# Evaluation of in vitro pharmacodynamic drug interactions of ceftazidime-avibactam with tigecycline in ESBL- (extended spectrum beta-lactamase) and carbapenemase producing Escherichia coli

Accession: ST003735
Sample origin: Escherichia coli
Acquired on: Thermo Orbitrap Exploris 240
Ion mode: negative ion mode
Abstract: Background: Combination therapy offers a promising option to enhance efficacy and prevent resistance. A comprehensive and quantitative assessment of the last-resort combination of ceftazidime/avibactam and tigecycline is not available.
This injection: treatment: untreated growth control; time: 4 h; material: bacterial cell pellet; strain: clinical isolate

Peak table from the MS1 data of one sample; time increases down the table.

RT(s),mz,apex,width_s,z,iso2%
691,315.0814,9.2e5,5,1,-
691,320.0981,9.1e5,4,1,-
691,102.0562,7.4e5,6,1,-
691,187.9844,6.7e5,7,-,-
691,250.9882,6.2e5,7,-,-
691,106.0696,5.5e5,5,-,-
691,168.0281,4.3e5,7,1,-
691,336.0722,2.5e5,4,-,-
691,173.0448,2.1e5,7,-,-
691,165.9604,1.9e5,7,-,-
691,325.1150,1.9e5,5,-,-
691,228.0493,1.6e5,7,-,-
691,353.0375,1.5e5,5,-,-
691,358.0544,1.5e5,5,-,-
691,100.9338,1.3e5,12,-,-
691,205.9950,1.2e5,7,-,-
691,129.0389,7.3e4,6,-,-
692,150.0595,7.8e5,3,-,-
692,132.0304,2.7e5,2,-,-
692,364.0623,9.2e4,6,-,-
693,102.0383,1.3e5,9,-,-
693,218.9425,1.1e5,11,-,-
693,359.0456,8.0e4,6,-,-
693,375.0196,7.3e4,6,-,-
693,61.0182,2.2e6,3,-,-
693,165.0196,3.8e5,23,1,-
693,245.1146,2.5e5,8,1,-
693,171.0067,8.3e4,7,-,-
694,163.0403,3.7e5,5,1,-
694,305.0791,3.0e5,4,-,-
694,98.0249,2.7e5,13,-,-
694,310.0959,1.6e5,5,-,-
694,181.0509,1.0e5,6,-,-
694,91.0554,9.0e4,6,-,-
695,194.9061,1.9e6,7,-,-
695,106.0412,1.9e5,2,-,-
695,133.9920,9.2e4,23,-,-
695,327.0612,7.9e4,5,-,-
695,91.0303,8.8e4,107,-,-
696,135.0405,3.2e5,7,-,-
696,91.0506,2.9e5,7,-,-
696,180.9911,9.1e4,7,-,-
696,176.8436,8.6e4,34,-,-
696,132.0305,2.0e6,8,1,-
696,295.0768,6.0e5,6,-,-
696,235.9692,2.6e5,6,-,-
696,291.0634,2.1e5,6,-,-
696,311.0509,1.1e5,6,-,-
696,304.9793,1.0e5,18,-,-
696,178.8433,8.8e4,33,-,-
696,127.9722,7.6e4,6,-,-
696,317.0588,7.5e4,6,-,-
696,260.0078,7.4e4,11,-,-
697,136.8919,6.3e5,10,-,-
697,271.0939,3.0e5,8,-,-
697,145.9828,1.0e5,6,-,-
697,103.0039,8.7e4,26,-,-
697,218.0470,8.3e4,10,-,-
697,137.8920,7.8e4,17,-,-
698,134.8949,2.0e6,12,-,-
698,119.0172,2.7e5,201,-,-
698,251.9848,1.8e5,14,-,-
698,217.0080,8.3e4,9,-,-
698,240.0290,9.6e4,9,-,-
698,136.0473,7.4e4,6,-,-
699,221.0215,3.8e5,10,-,-
699,195.9061,3.3e5,18,-,-
699,192.9116,1.1e5,19,-,-
699,237.9531,9.2e4,18,-,-
699,136.0411,8.4e4,5,-,-
700,61.0182,2.0e6,3,-,-
700,274.1048,2.5e5,8,1,-
701,61.0182,2.1e6,3,-,-
701,236.9531,5.9e5,22,-,-
701,146.9662,2.7e5,9,-,-
701,132.9004,1.0e5,18,-,-
703,61.0182,2.2e6,8,-,-
703,179.0384,1.6e5,30,-,-
704,243.0625,6.7e5,4,1,-
704,73.0296,4.6e5,24,-,-
705,357.0039,6.6e5,4,1,4
705,231.0989,5.4e5,5,1,-
705,213.0884,1.9e5,5,1,-
705,234.9761,8.3e4,40,-,-
705,345.0111,8.2e4,8,-,-
705,239.0676,6.8e5,5,1,-
705,515.1634,3.4e5,3,1,-
705,279.0601,2.7e5,6,1,-
705,258.0754,2.0e5,4,-,-
705,581.1141,1.1e5,4,1,-
705,416.1115,7.6e4,8,-,-
706,188.0567,7.5e5,7,1,-
706,83.0252,4.2e5,33,1,-
706,106.0412,2.1e5,3,-,-
706,342.0561,1.2e5,6,1,-
706,295.0340,7.5e4,7,-,-
707,326.0919,1.4e5,9,1,-
708,116.9287,6.2e5,21,-,-
708,73.0296,4.5e5,3,-,-
710,117.0195,7.4e5,2,-,-
710,156.9911,4.7e5,18,-,-
710,172.9581,2.3e5,14,-,-
710,117.0195,1.3e6,3,-,-
710,196.9946,8.5e4,15,-,-
711,61.0182,1.9e6,3,-,-
711,106.0412,1.8e5,3,-,-
711,65.0146,1.7e5,4,-,-
711,174.0410,5.2e5,4,-,-
713,146.9662,1.7e6,8,-,-
713,73.0296,2.1e6,3,-,-
713,174.0410,5.9e5,3,1,-
715,194.9061,8.2e5,11,-,-
715,145.0508,1.2e5,10,-,-
715,61.0182,2.1e6,7,-,-
717,146.9662,1.6e6,3,-,-
718,61.0181,2.2e6,4,-,-
718,60.0172,8.4e4,3,-,-
718,300.9920,1.8e5,7,1,-
719,146.9661,1.5e6,3,-,-
719,294.9839,1.2e5,7,-,-
720,201.9972,1.5e6,8,1,2
720,257.0281,1.2e6,5,1,2
720,216.9448,9.5e5,6,1,4
720,273.0021,2.8e5,6,1,8
720,199.0226,1.9e5,8,-,-
720,316.9660,1.8e5,7,-,-
720,397.0371,1.2e5,4,-,-
720,99.0089,1.6e6,3,1,-
720,279.0100,2.5e5,7,-,-
720,171.0066,1.3e5,5,-,-
720,413.0110,8.8e4,5,-,-
720,217.9450,8.6e4,8,-,-
721,174.9782,7.2e4,9,-,-
722,65.0146,1.7e5,9,-,-
723,61.0182,2.0e6,5,-,-
723,221.0046,1.3e5,11,-,-
723,236.9785,7.8e4,11,-,-
723,229.0121,3.3e5,6,-,-
725,145.0144,3.3e5,3,1,-
725,401.0164,7.8e4,9,-,-
725,106.0412,1.8e5,3,-,-
725,65.0146,1.8e5,11,-,-
726,101.0245,1.7e5,7,-,-
727,194.9061,9.5e5,10,-,-
727,116.9287,5.5e5,19,-,-
727,628.0562,1.0e5,6,1,-
727,61.0182,1.9e6,2,-,-
727,606.0745,5.6e5,6,1,6
727,302.5338,8.9e4,4,2,-
728,131.0352,2.2e5,5,1,-
728,61.0184,1.9e6,2,-,-
730,156.9911,4.6e5,6,-,-
730,196.9946,1.2e5,22,-,-
730,131.0352,3.3e5,5,1,-
732,306.0500,2.3e5,7,1,-
732,146.9662,2.0e6,21,-,-
732,172.9582,2.9e5,16,-,-
732,243.0989,1.2e5,5,1,-
733,61.0182,1.9e6,4,-,-
733,117.0195,1.2e6,8,-,-
734,61.0182,1.9e6,6,-,-
734,179.0384,1.6e5,24,-,-
735,119.9472,1.1e5,21,-,-
737,61.0182,2.0e6,5,-,-
737,154.9476,7.4e4,23,-,-
738,61.0181,1.9e6,2,-,-
738,116.9287,5.3e5,7,-,-
740,155.0020,6.1e5,75,-,-
740,136.8634,7.4e4,24,-,-
740,116.9287,5.6e5,3,-,-
740,60.0181,9.6e4,2,-,-
742,766.1075,2.3e5,8,1,5
742,562.0483,2.0e5,4,1,-
742,401.5291,1.4e5,7,1,-
742,313.9313,1.2e5,25,-,-
743,61.0182,2.0e6,2,-,-
743,383.0529,1.2e6,7,1,-
743,393.5422,3.7e5,8,2,-
743,158.9393,2.6e5,79,-,-
743,250.9818,1.6e5,23,-,-
743,134.8651,1.6e5,23,-,-
743,278.0007,1.3e5,25,-,-
743,788.0896,9.0e4,6,1,-
743,286.9122,8.9e4,23,-,-
743,232.9249,7.6e4,23,-,-
743,116.9287,6.7e5,8,-,-
743,273.1206,6.5e5,5,1,-
743,156.9910,4.4e5,3,-,-
743,132.8681,3.0e5,24,-,-
743,208.9348,2.5e5,24,-,-
743,255.1101,1.3e5,5,1,-
743,210.9319,1.2e5,22,-,-
743,229.0832,1.2e5,5,-,-
743,134.8663,9.2e4,25,-,-
744,61.0182,2.0e6,5,-,-
744,383.5487,1.2e5,9,-,-
745,134.8948,1.1e6,14,-,-
745,96.9697,1.1e6,2,-,-
745,235.9538,1.1e5,26,-,-
745,135.8950,1.1e5,6,-,-
746,233.0781,1.3e6,3,1,-
746,236.9530,8.3e5,11,1,4
746,73.0296,4.7e5,3,-,-
746,133.0144,4.4e5,3,1,-
746,78.9591,3.0e5,3,-,-
746,129.0195,2.1e5,7,-,-
746,260.0890,1.1e5,6,1,-
746,237.9530,1.1e5,9,-,-
746,246.9553,9.5e4,4,-,-
746,247.0938,9.1e4,4,-,-
746,314.9307,7.7e4,31,-,-
747,272.8834,1.3e6,3,-,-
747,195.9060,1.2e6,3,1,1
747,192.9116,3.5e5,3,-,-
747,273.8833,2.4e5,3,1,-
747,350.8612,1.5e5,2,1,-
747,196.9018,1.3e5,6,-,-
747,274.8801,1.1e5,2,-,-
747,304.9792,1.0e5,6,-,-
747,245.1144,1.3e5,6,1,-
747,290.0996,1.0e5,6,1,-
747,240.8429,7.8e4,3,-,-
748,73.0295,4.5e5,4,-,-
748,106.0412,1.2e5,2,-,-
748,182.9971,2.1e5,17,-,-
749,174.9471,7.2e5,4,-,-
750,231.0624,1.4e5,4,-,-
750,428.8567,1.3e5,9,-,-
750,229.0120,1.2e5,9,-,-
750,197.8951,1.3e6,10,1,1
750,178.8845,1.3e6,10,-,-
750,292.9236,5.8e5,7,-,-
750,198.8934,3.3e5,10,1,-
750,137.1047,1.2e5,344,-,-
750,532.8413,1.0e5,10,-,-
751,78.9591,1.8e6,10,-,-
751,174.9471,8.0e5,4,-,-
751,194.9007,6.8e5,9,-,-
751,73.0296,5.2e5,7,-,-
751,231.0988,3.6e5,5,1,-
751,178.9729,2.4e5,17,-,-
751,296.8202,2.3e5,7,1,-
751,236.9029,1.8e5,12,-,-
751,198.9181,1.7e5,13,-,-
751,213.0882,1.7e5,5,-,-
751,179.8847,1.3e5,9,1,-
751,184.9859,1.2e5,18,-,-
751,198.9835,9.9e4,19,-,-
751,329.0758,9.6e4,4,-,-
752,314.9056,4.6e5,11,-,-
752,334.8799,2.0e5,7,-,-
752,278.9498,1.8e5,8,-,-
752,330.8796,1.6e5,11,-,-
752,232.9025,1.4e5,15,-,-
752,158.9256,1.1e5,9,-,-
752,384.9461,7.7e4,12,-,-
752,216.9286,3.9e5,13,-,-
752,412.8829,3.2e5,9,-,-
752,450.8386,9.7e4,12,-,-
752,548.8154,9.6e4,9,-,-
752,354.8391,8.3e4,10,-,-
753,106.0412,3.5e5,3,-,-
753,207.9923,9.2e4,11,-,-
753,314.8803,1.4e5,14,-,-
754,152.9865,5.1e5,11,1,-
754,254.9134,4.8e5,11,-,-
754,434.8647,1.3e5,14,-,-
754,166.9753,1.2e5,6,-,-
755,336.8878,1.3e5,16,-,-
755,61.0182,2.1e6,5,-,-
756,352.8617,8.8e4,16,-,-
757,73.0296,4.5e5,3,-,-
758,116.9287,3.6e5,6,-,-
759,314.9305,8.9e4,19,-,-
759,217.0831,7.9e4,4,-,-
760,61.0182,2.0e6,6,-,-
760,147.0301,4.5e5,21,-,-
760,234.9139,1.4e5,13,-,-
760,272.8834,1.3e6,11,-,-
760,178.8845,4.2e5,5,-,-
760,350.8611,1.4e5,13,1,-
760,252.9244,1.3e5,14,-,-
761,192.9116,3.4e5,11,-,-
761,352.8502,2.4e5,11,1,-
761,273.8833,2.3e5,12,1,9
761,62.7834,8.8e4,5,-,-
761,270.1573,8.5e4,7,-,-
762,274.8724,9.9e5,12,-,-
762,275.8723,1.5e5,12,1,-
762,196.9101,9.8e4,11,-,-
762,116.9287,4.7e5,5,-,-
763,61.0182,2.1e6,9,-,-
763,62.7838,3.3e5,3,-,-
763,685.0063,1.2e5,6,1,-
763,603.0037,9.3e4,5,-,-
763,545.9813,8.9e4,7,-,-
763,191.0200,1.1e6,18,1,-
763,587.0298,2.3e5,5,1,-
763,448.0047,1.7e5,7,1,-
763,205.0355,1.7e5,16,1,-
764,61.0182,1.9e6,2,-,-
764,195.9060,1.0e6,11,-,-
764,89.0245,3.6e5,59,-,-
764,265.1481,7.7e4,20,-,-
765,237.9530,1.2e5,13,-,-
765,236.9530,7.5e5,16,-,-
765,168.9815,7.5e5,6,1,5
765,133.9919,1.4e5,24,-,-
765,259.0226,1.4e5,6,-,-
766,618.0855,4.1e5,6,1,6
766,96.9698,1.8e6,4,-,-
766,165.0195,3.5e5,19,-,-
766,154.9658,9.0e4,14,-,-
766,420.0223,8.8e4,6,-,-
768,322.0449,9.3e5,6,1,2
768,61.0182,1.9e6,3,-,-
768,73.0296,4.5e5,13,-,-
770,96.9697,1.5e6,6,-,-
770,246.0276,2.0e5,12,-,-
770,124.0197,1.7e5,12,-,-
770,345.0082,7.3e4,11,-,-
771,61.0183,1.9e6,3,-,-
771,83.0252,5.1e5,102,-,-
771,65.0146,2.1e5,41,-,-
771,106.0412,3.3e5,2,-,-
771,269.0129,2.2e5,15,-,-
771,246.0338,7.6e4,12,-,-
772,61.0182,2.0e6,4,-,-
772,261.0382,5.8e5,6,1,-
772,219.0624,1.8e5,5,1,-
772,284.9868,9.8e4,14,-,-
773,233.0781,4.3e5,9,1,-
773,366.9903,1.1e5,14,-,-
773,115.0038,1.6e5,3,-,-
776,61.0182,1.9e6,3,-,-
776,338.5446,8.6e5,6,2,-
776,678.0952,2.6e5,6,1,7
777,61.0182,2.0e6,4,-,-
777,73.0296,4.4e5,8,-,-
777,259.0226,1.3e5,6,-,-
777,122.9800,8.1e4,24,-,-
778,115.0038,1.3e6,5,1,1
778,71.0139,4.2e5,5,1,-
778,156.9911,4.1e5,8,-,-
779,187.0250,7.2e4,6,-,-
780,61.0183,1.9e6,3,-,-
781,89.0246,3.0e5,4,-,-
781,289.0332,1.8e5,6,1,-
782,61.9890,1.4e5,3,-,-
785,189.0519,3.2e5,2,1,-
785,179.0384,1.7e5,48,-,-
785,61.0182,2.0e6,6,-,-
785,313.9312,2.5e5,39,-,-
786,73.0296,4.5e5,10,-,-
786,129.0195,2.2e5,6,1,-
786,85.0296,9.5e4,8,-,-
786,639.1091,1.6e6,5,1,6
786,189.0519,6.0e5,4,1,-
786,173.0094,4.9e5,5,1,-
786,235.9538,2.3e5,41,-,-
786,127.0014,1.8e5,204,-,-
786,362.0514,1.7e5,7,1,-
786,601.1623,1.3e5,4,1,-
787,156.9911,4.2e5,9,-,-
787,278.0007,2.0e5,39,-,-
787,288.9092,8.2e4,33,-,-
790,242.1513,2.1e5,9,1,-
791,61.0182,2.0e6,4,-,-
792,302.1472,1.0e5,6,1,-
793,61.0182,2.0e6,3,-,-
793,155.0020,6.4e5,45,-,-
794,61.0182,1.9e6,2,-,-
794,402.9956,6.8e5,7,1,4
794,73.0296,4.2e5,6,-,-
795,424.9777,8.0e4,8,-,-
795,194.9060,1.4e6,10,-,-
795,156.9911,3.9e5,3,-,-
796,61.0182,1.9e6,3,-,-
796,106.0412,1.8e5,2,-,-
797,423.0306,1.1e5,21,-,-
798,61.0182,1.9e6,3,-,-
798,146.9661,6.5e5,22,-,-
800,61.0182,1.9e6,4,-,-
801,156.9911,4.1e5,25,-,-
801,232.9249,1.2e5,34,-,-
802,89.0246,3.0e5,4,-,-
803,274.1412,1.2e5,5,1,-
804,61.0182,1.9e6,9,-,-
804,106.0412,2.9e5,2,-,-
804,286.9122,1.7e5,34,-,-
804,189.0883,1.1e5,10,-,-
805,194.9061,1.7e6,4,-,-
805,531.2424,3.6e5,6,1,4
805,61.0182,1.9e6,3,-,-
805,165.0196,3.0e5,2,-,-
807,96.9602,9.6e5,3,-,-
808,116.9287,5.8e5,73,-,-
808,89.0245,3.8e5,20,-,-
808,259.0227,3.1e5,6,1,-
808,241.0581,8.0e4,4,-,-
